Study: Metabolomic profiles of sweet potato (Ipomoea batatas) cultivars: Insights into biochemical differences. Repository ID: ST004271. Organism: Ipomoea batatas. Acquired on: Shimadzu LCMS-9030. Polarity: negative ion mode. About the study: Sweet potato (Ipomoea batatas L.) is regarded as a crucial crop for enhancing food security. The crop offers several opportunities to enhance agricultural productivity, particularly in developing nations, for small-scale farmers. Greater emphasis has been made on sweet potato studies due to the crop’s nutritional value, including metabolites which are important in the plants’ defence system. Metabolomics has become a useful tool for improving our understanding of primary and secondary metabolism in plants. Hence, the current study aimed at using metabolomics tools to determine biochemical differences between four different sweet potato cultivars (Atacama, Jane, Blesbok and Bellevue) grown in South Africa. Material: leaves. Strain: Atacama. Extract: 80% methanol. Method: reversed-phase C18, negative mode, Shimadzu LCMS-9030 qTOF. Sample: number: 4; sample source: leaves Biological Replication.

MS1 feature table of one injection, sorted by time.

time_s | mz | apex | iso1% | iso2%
253 | 523.2197 | 1.2e3 | - | -
253 | 751.1901 | 1.4e3 | 57 | -
253 | 733.2916 | 1.2e3 | - | -
254 | 907.1992 | 1.7e3 | - | -
254 | 275.1139 | 1.7e3 | - | -
254 | 969.2992 | 1.3e3 | 76 | -
254 | 299.0986 | 1.1e3 | - | -
254 | 913.2816 | 1.9e3 | 55 | -
254 | 781.1098 | 1.6e3 | - | -
254 | 478.0151 | 1.4e3 | - | -
254 | 615.2139 | 1.1e3 | - | -
254 | 431.0062 | 3.6e3 | - | -
254 | 533.2069 | 2.7e3 | - | -
254 | 531.2248 | 2.2e3 | 39 | -
254 | 281.1067 | 1.9e3 | - | -
254 | 649.3088 | 1.7e3 | - | -
254 | 797.2682 | 1.5e3 | 63 | -
254 | 498.9936 | 1.3e3 | - | -
254 | 475.1529 | 2.4e3 | - | -
254 | 557.2612 | 2.0e3 | - | -
254 | 843.0396 | 1.3e3 | - | -
254 | 596.2813 | 1.3e3 | - | -
254 | 487.1126 | 1.0e3 | - | -
254 | 313.9690 | 3.5e3 | - | -
254 | 927.1572 | 2.2e3 | - | -
254 | 611.1799 | 1.8e3 | - | -
254 | 885.1853 | 1.7e3 | 51 | -
254 | 563.3082 | 1.5e3 | - | -
254 | 763.1205 | 1.2e3 | - | -
254 | 409.6774 | 1.1e3 | - | -
255 | 511.2577 | 1.7e3 | 33 | -
255 | 577.2879 | 1.2e3 | - | -
255 | 947.1347 | 1.1e3 | - | -
255 | 456.1729 | 2.4e3 | - | -
255 | 842.0415 | 2.2e3 | - | -
255 | 289.1086 | 4.3e3 | - | -
255 | 468.1638 | 1.5e3 | - | -
255 | 559.1832 | 1.3e3 | - | -
255 | 410.4975 | 1.1e3 | - | -
256 | 561.2855 | 1.1e3 | - | -
256 | 745.2729 | 3.8e3 | - | -
256 | 547.2191 | 2.6e3 | 35 | -
256 | 655.1364 | 2.2e3 | - | -
256 | 701.2836 | 1.6e3 | - | -
256 | 511.2549 | 1.6e3 | - | -
256 | 671.1362 | 1.4e3 | - | -
256 | 911.2666 | 1.3e3 | - | -
256 | 595.1442 | 1.3e3 | - | -
256 | 517.2660 | 1.2e3 | - | -
256 | 605.3183 | 1.1e3 | - | -
256 | 531.1787 | 2.0e3 | - | -
256 | 583.2149 | 1.8e3 | - | -
256 | 555.1529 | 1.2e3 | - | -
256 | 421.2086 | 1.0e3 | - | -
257 | 409.1692 | 1.4e3 | - | -
257 | 399.1796 | 1.4e3 | - | -
257 | 595.2432 | 1.1e3 | - | -
257 | 725.3425 | 1.1e3 | - | -
257 | 609.3132 | 1.3e3 | - | -
257 | 531.0725 | 1.8e3 | 44 | -
257 | 601.2273 | 1.4e3 | - | -
257 | 599.2137 | 1.2e3 | - | -
257 | 512.9634 | 1.1e3 | - | -
257 | 395.1385 | 2.0e3 | - | -
257 | 547.3132 | 1.9e3 | - | -
257 | 329.0021 | 1.9e3 | - | -
257 | 643.2387 | 1.6e3 | - | -
257 | 989.2420 | 1.5e3 | - | -
257 | 361.0970 | 3.0e3 | - | -
257 | 574.2441 | 2.6e3 | - | -
257 | 746.2771 | 1.8e3 | - | -
257 | 457.2447 | 1.6e3 | - | -
257 | 717.2190 | 1.3e3 | - | -
257 | 594.2350 | 1.1e3 | - | -
258 | 597.2210 | 2.9e3 | - | -
258 | 459.2608 | 2.2e3 | - | -
258 | 603.3035 | 1.1e3 | - | -
258 | 451.2106 | 2.3e3 | - | -
258 | 534.2436 | 1.9e3 | - | -
258 | 409.1599 | 1.3e3 | - | -
258 | 701.2237 | 1.1e3 | - | -
258 | 571.2899 | 1.1e3 | - | -
258 | 578.2686 | 1.8e3 | - | -
258 | 617.2654 | 1.5e3 | - | -
258 | 380.1756 | 1.4e3 | - | -
258 | 597.1616 | 1.4e3 | - | -
258 | 554.1112 | 1.3e3 | 46 | -
258 | 675.2657 | 1.2e3 | - | -
258 | 439.0661 | 1.1e3 | - | -
258 | 623.2051 | 1.1e3 | - | -
258 | 587.3079 | 1.0e3 | - | -
258 | 495.1962 | 1.5e3 | - | -
258 | 657.2586 | 1.1e3 | - | -
258 | 546.2075 | 1.1e3 | - | -
259 | 641.2250 | 1.9e3 | 29 | -
259 | 945.2512 | 1.1e3 | 71 | -
259 | 622.2089 | 2.3e3 | - | -
259 | 337.1331 | 2.2e3 | - | -
259 | 569.2225 | 1.8e3 | - | -
259 | 699.2697 | 1.5e3 | - | -
